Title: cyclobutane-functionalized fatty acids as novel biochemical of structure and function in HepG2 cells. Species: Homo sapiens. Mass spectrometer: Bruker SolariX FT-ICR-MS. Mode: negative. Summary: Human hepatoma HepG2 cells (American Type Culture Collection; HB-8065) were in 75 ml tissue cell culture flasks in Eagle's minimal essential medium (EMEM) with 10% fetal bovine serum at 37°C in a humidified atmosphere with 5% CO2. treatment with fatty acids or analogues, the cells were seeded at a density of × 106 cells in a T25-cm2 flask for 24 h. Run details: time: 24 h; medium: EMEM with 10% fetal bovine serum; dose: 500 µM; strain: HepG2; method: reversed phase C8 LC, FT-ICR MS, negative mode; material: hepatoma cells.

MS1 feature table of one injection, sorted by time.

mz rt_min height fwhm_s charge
827.083 18.68 9.0e4 8 -
827.082 18.77 1.2e5 6 -
268.875 18.81 5.8e4 10 -
791.544 18.92 8.0e4 6 -
671.068 18.93 1.1e5 25 -
827.084 18.98 1.1e5 13 -
816.556 18.98 1.0e5 13 -
367.261 19.07 1.1e5 8 -
833.589 19.11 1.2e5 13 -
826.539 19.19 1.2e5 14 -
564.321 19.19 1.1e5 13 -
827.083 19.26 1.2e5 4 -
791.544 19.34 1.1e5 10 -
816.556 19.34 1.1e5 20 -
268.875 19.34 7.5e4 32 -
750.569 19.37 9.7e4 7 -
804.558 19.41 1.3e5 40 -
827.083 19.41 1.2e5 10 -
747.550 19.43 1.0e5 10 -
858.603 19.44 8.6e4 7 -
833.589 19.46 1.2e5 15 -
650.139 19.46 6.7e4 4 -
803.609 19.47 1.0e5 6 -
397.270 19.52 7.9e4 5 -
827.084 19.59 1.1e5 11 -
836.501 19.59 9.9e4 7 -
268.875 19.59 6.2e4 10 -
833.590 19.67 1.1e5 7 -
816.555 19.68 1.3e5 14 -
856.585 19.71 1.3e5 32 -
671.068 19.71 1.1e5 18 -
817.559 19.75 6.8e4 7 -
511.465 19.81 1.0e5 5 -
816.555 19.92 1.1e5 37 -
826.539 19.95 1.2e5 58 -
806.592 19.95 9.1e4 7 -
856.585 19.98 1.0e5 6 -
827.083 19.99 1.4e5 24 -
803.609 20.02 9.8e4 8 -
791.545 20.10 1.2e5 32 -
671.068 20.11 8.3e4 19 -
465.298 20.13 1.1e5 12 -
427.302 20.19 1.3e5 11 -
749.565 20.19 9.4e4 5 -
802.521 20.22 1.0e5 13 -
817.558 20.26 9.6e4 5 -
268.875 20.26 8.0e4 57 -
856.585 20.31 1.3e5 46 -
806.592 20.32 1.0e5 8 -
267.531 20.32 6.0e4 13 -
826.540 20.37 1.1e5 8 -
403.302 20.43 1.1e5 8 -
776.526 20.58 9.3e4 13 -
806.552 20.68 1.2e5 9 -
831.639 20.70 8.8e4 21 -
267.531 20.82 8.5e4 82 -
268.875 20.91 6.3e4 19 -
804.540 21.01 1.4e5 49 -
341.222 21.09 8.1e4 7 -
790.541 21.14 1.2e5 12 -
776.526 21.14 9.2e4 15 -
827.084 21.16 1.0e5 34 -
308.265 21.22 1.3e5 10 -
268.875 21.22 5.8e4 4 -
276.204 21.23 6.0e4 7 -
832.574 21.34 7.7e4 6 -
802.561 21.38 1.1e5 20 -
857.653 21.38 1.1e5 10 -
276.204 21.38 7.1e4 21 -
802.520 21.40 8.4e4 12 -
671.069 21.43 1.1e5 22 -
268.875 21.44 7.8e4 18 -
832.571 21.50 1.1e5 7 -
650.804 21.50 6.4e4 7 -
776.527 21.53 1.1e5 11 -
830.551 21.59 1.2e5 19 -
831.639 21.61 1.0e5 17 -
268.203 21.64 8.1e4 23 -
719.519 21.70 1.2e5 4 -
778.542 21.73 8.5e4 13 -
827.084 21.77 9.0e4 16 -
671.068 21.91 1.2e5 21 -
148.641 21.98 1.1e5 5 -
618.541 22.00 8.7e4 6 -
298.277 22.01 8.6e4 4 -
671.069 22.03 1.0e5 4 -
856.587 22.12 1.1e5 11 -
671.068 22.17 8.9e4 6 -
830.550 22.23 1.1e5 13 -
830.591 22.23 9.5e4 18 -
568.352 22.26 7.9e4 17 -
857.653 22.28 6.9e4 5 -
827.084 22.46 1.3e5 38 -
746.481 22.47 1.4e5 29 -
857.652 22.53 7.7e4 6 -
831.639 22.55 8.4e4 8 -
805.540 22.56 1.2e5 42 -
268.537 22.56 6.9e4 31 -
779.545 22.58 1.2e5 24 -
276.875 22.58 6.4e4 32 -
746.537 22.59 1.1e5 14 -
671.068 22.61 1.2e5 35 -
268.875 22.62 5.5e4 14 -
832.590 22.64 1.3e5 11 -
880.583 22.68 1.1e5 14 -
808.578 22.71 1.4e5 48 -
827.084 22.76 1.1e5 14 -
856.585 22.76 1.1e5 28 -
746.481 22.82 1.1e5 6 -
774.511 22.92 7.2e4 8 -
856.581 22.98 1.0e5 8 -
806.556 23.01 1.2e5 9 -
832.576 23.01 9.6e4 7 -
827.084 23.07 1.1e5 17 -
819.498 23.24 1.3e5 13 1
671.067 23.27 1.1e5 14 -
772.496 23.36 1.2e5 18 -
775.579 23.40 1.2e5 38 -
805.540 23.42 1.3e5 25 -
743.470 23.42 1.2e5 6 -
650.860 23.43 7.7e4 7 -
268.537 23.45 7.4e4 30 -
981.101 23.46 8.7e4 11 -
268.203 23.49 1.2e5 68 -
803.545 23.49 9.5e4 4 -
907.509 23.54 1.4e5 8 -
795.499 23.54 1.3e5 9 -
722.482 23.55 1.3e5 51 -
745.533 23.58 1.3e5 26 -
801.593 23.58 6.4e4 6 -
829.558 23.61 1.3e5 32 -
830.550 23.61 1.1e5 17 -
746.482 23.63 1.0e5 4 -
772.495 23.63 7.9e4 12 -
831.481 23.70 1.3e5 13 -
803.544 23.72 1.0e5 15 -
831.637 23.73 1.0e5 13 -
723.486 23.73 7.5e4 6 -
285.852 23.73 7.2e4 6 -
801.530 23.78 9.0e4 6 -
294.524 23.84 1.0e5 10 -
880.583 23.85 1.4e5 70 -
804.526 23.86 9.1e4 13 -
775.578 23.86 9.0e4 24 -
801.528 23.96 1.4e5 4 -
808.579 23.97 1.3e5 16 -
805.540 23.97 8.9e4 10 -
857.588 24.00 9.6e4 10 -
268.537 24.02 6.6e4 14 -
872.514 24.08 9.1e4 7 -
786.488 24.20 1.1e5 7 -
877.191 24.21 9.8e4 4 -
884.606 24.23 1.0e5 10 -
711.465 24.32 1.1e5 10 -
857.590 24.32 9.0e4 6 -
977.505 24.38 1.1e5 4 -
454.787 24.39 1.0e5 4 -
580.485 24.42 1.3e5 9 -
245.507 24.44 8.4e4 9 -
880.582 24.48 9.5e4 10 -
889.539 24.48 7.5e4 9 -
804.576 24.50 1.2e5 9 -
442.769 24.51 7.0e4 5 -
177.120 24.51 6.8e4 7 -
876.552 24.59 1.2e5 8 -
861.505 24.60 1.2e5 8 -
287.196 24.66 6.4e4 5 -
779.545 24.69 1.1e5 13 -
696.284 24.72 1.3e5 10 -
786.488 24.82 1.4e5 8 -
804.537 24.84 1.0e5 8 -
249.182 24.84 6.6e4 6 -
762.508 24.88 1.3e5 9 -
908.606 24.88 1.1e5 6 -
861.550 24.90 1.3e5 6 -
659.452 24.90 1.1e5 13 -
806.558 24.91 1.3e5 15 -
832.576 24.91 1.0e5 8 -
287.196 24.91 9.1e4 13 -
254.179 24.94 1.2e5 10 3
828.557 24.94 8.4e4 10 -
899.543 24.96 1.2e5 9 -
262.852 24.99 1.3e5 10 -
1651.001 24.99 1.0e5 4 -
922.504 25.02 1.2e5 7 -
263.186 25.05 7.4e4 8 -
895.486 25.06 1.3e5 11 -
860.523 25.06 1.2e5 16 -
711.505 25.06 8.3e4 5 -
832.576 25.08 1.2e5 27 -
295.871 25.09 6.5e4 5 -
700.477 25.11 1.2e5 9 -
714.481 25.12 7.2e4 9 -
443.776 25.14 1.3e5 5 -
1700.017 25.15 1.3e5 7 -
1425.015 25.15 1.0e5 5 -
177.524 25.15 7.8e4 8 -
194.176 25.17 1.0e5 12 -
287.196 25.17 5.8e4 6 -
848.523 25.18 9.3e4 9 -
